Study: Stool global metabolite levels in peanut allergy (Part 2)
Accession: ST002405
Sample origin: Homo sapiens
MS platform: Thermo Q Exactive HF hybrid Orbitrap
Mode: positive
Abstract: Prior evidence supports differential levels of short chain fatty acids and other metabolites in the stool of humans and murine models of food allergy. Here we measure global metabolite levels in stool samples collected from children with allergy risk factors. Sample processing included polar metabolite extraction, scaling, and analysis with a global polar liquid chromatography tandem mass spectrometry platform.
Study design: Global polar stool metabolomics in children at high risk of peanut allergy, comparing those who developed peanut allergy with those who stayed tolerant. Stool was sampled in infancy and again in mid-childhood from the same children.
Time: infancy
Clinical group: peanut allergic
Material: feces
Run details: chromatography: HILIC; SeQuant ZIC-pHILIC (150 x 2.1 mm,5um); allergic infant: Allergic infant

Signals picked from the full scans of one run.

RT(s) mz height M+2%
222 556.2725 2.7e5 -
222 185.0925 2.5e5 -
222 291.1543 2.4e5 -
222 257.1492 2.3e5 -
222 218.1390 2.2e5 -
222 152.0711 2.0e5 -
222 144.1022 2.0e5 -
222 135.1018 1.8e5 -
222 252.1227 1.8e5 -
222 227.1391 1.8e5 -
222 204.1234 1.8e5 -
222 314.1497 1.7e5 -
222 375.1862 1.7e5 -
222 322.1754 1.6e5 -
222 226.1186 1.6e5 -
222 414.2353 1.5e5 -
224 268.1654 6.2e5 -
224 117.1027 4.9e5 -
224 173.0747 3.2e5 -
224 291.1563 2.4e5 -
224 192.1598 2.3e5 -
224 349.1978 2.1e5 -
224 354.1441 2.1e5 -
224 403.1976 2.0e5 -
224 152.1284 1.8e5 -
224 486.3791 1.6e5 -
224 156.1021 1.5e5 -
224 303.1718 1.4e5 -
225 212.1496 4.8e5 -
225 195.1132 4.5e5 -
225 245.1001 2.1e5 -
225 335.1810 1.5e5 -
227 340.1862 7.5e5 -
227 356.2677 2.8e5 -
227 165.0486 2.2e5 -
227 142.0865 1.8e5 -
227 258.1498 1.8e5 -
227 257.1504 1.7e5 -
227 329.1503 1.5e5 -
229 143.1183 5.9e5 -
229 340.1879 5.5e5 -
229 397.2096 5.4e5 -
229 288.1543 4.2e5 -
229 333.1083 3.1e5 -
229 261.1445 2.3e5 -
229 247.1657 1.9e5 -
229 258.1484 1.7e5 -
230 240.1344 2.3e5 -
230 231.1340 2.2e5 -
230 156.1024 2.1e5 -
230 252.1241 1.9e5 -
230 250.1302 1.8e5 -
230 175.1162 1.6e5 -
230 236.0916 1.6e5 -
230 227.1396 1.4e5 -
232 230.1583 9.4e5 -
232 323.1600 8.1e5 -
232 103.0871 4.1e5 -
232 132.1023 3.9e5 -
232 636.3476 2.8e5 -
232 144.9825 2.7e5 -
232 359.2303 2.6e5 -
232 252.1345 2.2e5 -
232 431.2750 1.9e5 -
232 251.1133 1.8e5 -
232 210.0879 1.7e5 -
232 186.1128 1.5e5 -
234 173.1289 9.3e5 -
234 218.1581 8.6e5 -
234 235.1078 7.0e5 -
234 261.1233 5.6e5 -
234 194.0815 5.6e5 -
234 206.0849 5.5e5 -
234 174.0554 3.7e5 -
234 288.1563 3.6e5 -
234 191.0914 2.4e5 -
234 431.2783 2.3e5 -
234 152.0169 2.1e5 -
234 210.0761 1.9e5 -
234 142.0867 1.9e5 -
234 225.1235 1.9e5 -
234 288.1089 1.8e5 -
234 154.0867 1.7e5 -
234 315.1542 1.6e5 -
234 314.1513 1.6e5 -
234 417.2038 1.5e5 -
234 182.1291 1.4e5 -
235 100.0941 8.9e5 -
235 265.1176 7.7e5 -
235 100.0576 5.4e5 -
235 169.0976 4.9e5 -
235 255.0657 3.0e5 -
235 160.0972 2.9e5 -
235 375.1349 2.2e5 -
235 190.1077 2.1e5 -
235 288.1066 2.0e5 -
235 638.4492 1.9e5 -
235 167.9939 1.9e5 -
235 305.1702 1.8e5 -
235 175.1080 1.7e5 -
